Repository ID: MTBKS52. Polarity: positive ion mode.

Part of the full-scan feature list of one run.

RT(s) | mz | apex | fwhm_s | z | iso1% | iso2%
1011 | 552.553 | 2.9e1 | 3 | - | - | -
1011 | 588.549 | 2.5e1 | 4 | - | - | -
1011 | 613.542 | 1.3e1 | 4 | - | - | -
1011 | 359.243 | 1.1e1 | 9 | - | - | -
1011 | 524.523 | 2.1e1 | 5 | - | - | -
1011 | 265.965 | 1.3e1 | 5 | - | - | -
1012 | 606.585 | 3.5e1 | 5 | - | - | -
1012 | 582.582 | 3.3e1 | 6 | - | - | -
1012 | 630.592 | 2.5e1 | 10 | - | - | -
1012 | 758.725 | 7.1e0 | 4 | - | - | -
1012 | 603.554 | 2.3e1 | 6 | - | - | -
1012 | 637.514 | 1.0e1 | 3 | - | - | -
1013 | 217.106 | 1.9e1 | 6 | - | - | -
1013 | 659.618 | 1.5e1 | 4 | - | - | -
1013 | 663.650 | 1.5e1 | 5 | - | - | -
1013 | 642.605 | 1.4e1 | 4 | - | - | -
1013 | 601.554 | 1.3e1 | 5 | - | - | -
1013 | 515.433 | 5.1e0 | 4 | - | - | -
1013 | 550.538 | 2.5e1 | 8 | - | - | -
1013 | 414.279 | 2.4e1 | 3 | - | - | -
1013 | 715.609 | 1.1e1 | 4 | - | - | -
1014 | 540.546 | 2.3e1 | 4 | - | - | -
1014 | 692.703 | 1.9e1 | 6 | - | - | -
1014 | 537.517 | 1.5e1 | 8 | - | - | -
1014 | 717.706 | 7.1e0 | 4 | - | - | -
1014 | 589.540 | 2.4e1 | 7 | - | - | -
1014 | 561.509 | 1.4e1 | 6 | - | - | -
1014 | 684.640 | 1.3e1 | 4 | - | - | -
1014 | 732.734 | 1.3e1 | 4 | - | - | -
1015 | 604.586 | 3.0e1 | 5 | - | - | -
1015 | 591.564 | 2.2e1 | 7 | - | - | -
1015 | 562.537 | 2.2e1 | 5 | - | - | -
1015 | 103.959 | 1.8e1 | 3 | - | - | -
1015 | 705.671 | 1.6e1 | 3 | - | - | -
1015 | 511.514 | 1.2e1 | 5 | - | - | -
1015 | 559.495 | 1.2e1 | 5 | - | - | -
1015 | 594.605 | 3.5e1 | 3 | - | - | -
1015 | 658.626 | 2.2e1 | 4 | - | - | -
1016 | 604.574 | 3.8e1 | 7 | 1 | 56 | -
1016 | 620.607 | 3.5e1 | 4 | 1 | 65 | -
1016 | 618.599 | 3.2e1 | 11 | - | - | -
1016 | 576.550 | 2.4e1 | 7 | - | - | -
1016 | 523.494 | 1.9e1 | 5 | - | - | -
1016 | 112.088 | 1.2e1 | 4 | - | - | -
1016 | 158.964 | 1.0e1 | 7 | - | - | -
1016 | 551.526 | 2.0e1 | 4 | - | - | -
1016 | 512.525 | 1.6e1 | 5 | - | - | -
1017 | 660.643 | 3.7e1 | 9 | - | - | -
1017 | 124.090 | 8.1e0 | 7 | - | - | -
1017 | 716.238 | 2.7e1 | 5 | - | - | -
1017 | 580.577 | 2.7e1 | 4 | - | - | -
1017 | 581.573 | 2.3e1 | 4 | - | - | -
1017 | 496.496 | 1.2e1 | 8 | - | - | -
1017 | 494.480 | 1.1e1 | 5 | - | - | -
1017 | 734.742 | 1.1e1 | 5 | - | - | -
1017 | 136.020 | 1.0e1 | 4 | - | - | -
1018 | 709.180 | 3.5e1 | 2 | - | - | -
1018 | 526.543 | 2.1e1 | 5 | - | - | -
1018 | 702.686 | 1.1e1 | 4 | - | - | -
1018 | 184.988 | 7.1e0 | 5 | - | - | -
1018 | 193.161 | 3.5e1 | 4 | - | - | -
1018 | 700.677 | 1.4e1 | 3 | - | - | -
1019 | 175.152 | 2.3e1 | 4 | - | - | -
1019 | 706.716 | 1.1e1 | 4 | - | - | -
1019 | 377.322 | 8.4e0 | 5 | - | - | -
1019 | 313.329 | 2.2e1 | 3 | - | - | -
1019 | 563.538 | 1.7e1 | 4 | - | - | -
1020 | 678.685 | 2.8e1 | 6 | - | - | -
1020 | 690.695 | 9.6e0 | 3 | - | - | -
1020 | 616.589 | 2.0e1 | 4 | - | - | -
1020 | 575.525 | 1.6e1 | 3 | - | - | -
1020 | 525.523 | 1.3e1 | 2 | - | - | -
1020 | 449.368 | 6.1e0 | 5 | - | - | -
1021 | 149.027 | 1.4e1 | 5 | - | - | -
1021 | 560.519 | 1.3e1 | 4 | - | - | -
1021 | 519.459 | 1.2e1 | 7 | - | - | -
1021 | 105.957 | 1.1e1 | 5 | - | - | -
1021 | 467.433 | 6.1e0 | 4 | - | - | -
1022 | 630.582 | 3.1e1 | 3 | - | - | -
1022 | 629.577 | 2.0e1 | 6 | - | - | -
1022 | 129.993 | 1.3e1 | 9 | - | - | -
1022 | 425.235 | 7.3e0 | 4 | - | - | -
1022 | 633.594 | 3.5e1 | 5 | - | - | -
1022 | 550.543 | 3.0e1 | 3 | - | - | -
1022 | 678.700 | 2.3e1 | 4 | - | - | -
1022 | 661.629 | 2.2e1 | 3 | - | - | -
1022 | 508.485 | 1.8e1 | 4 | - | - | -
1022 | 625.531 | 1.3e1 | 3 | - | - | -
1022 | 157.082 | 9.6e0 | 9 | - | - | -
1023 | 636.647 | 3.8e1 | 4 | - | - | -
1023 | 623.629 | 2.3e1 | 8 | - | - | -
1023 | 601.545 | 2.2e1 | 3 | - | - | -
1023 | 567.576 | 2.0e1 | 7 | - | - | -
1023 | 355.288 | 1.6e1 | 6 | - | - | -
1023 | 557.477 | 1.4e1 | 6 | - | - | -
1023 | 770.752 | 9.1e0 | 4 | - | - | -
1023 | 662.650 | 3.2e1 | 4 | - | - | -
1023 | 702.650 | 1.8e1 | 4 | - | - | -
1023 | 697.665 | 1.3e1 | 3 | - | - | -
1023 | 301.146 | 1.2e1 | 5 | - | - | -
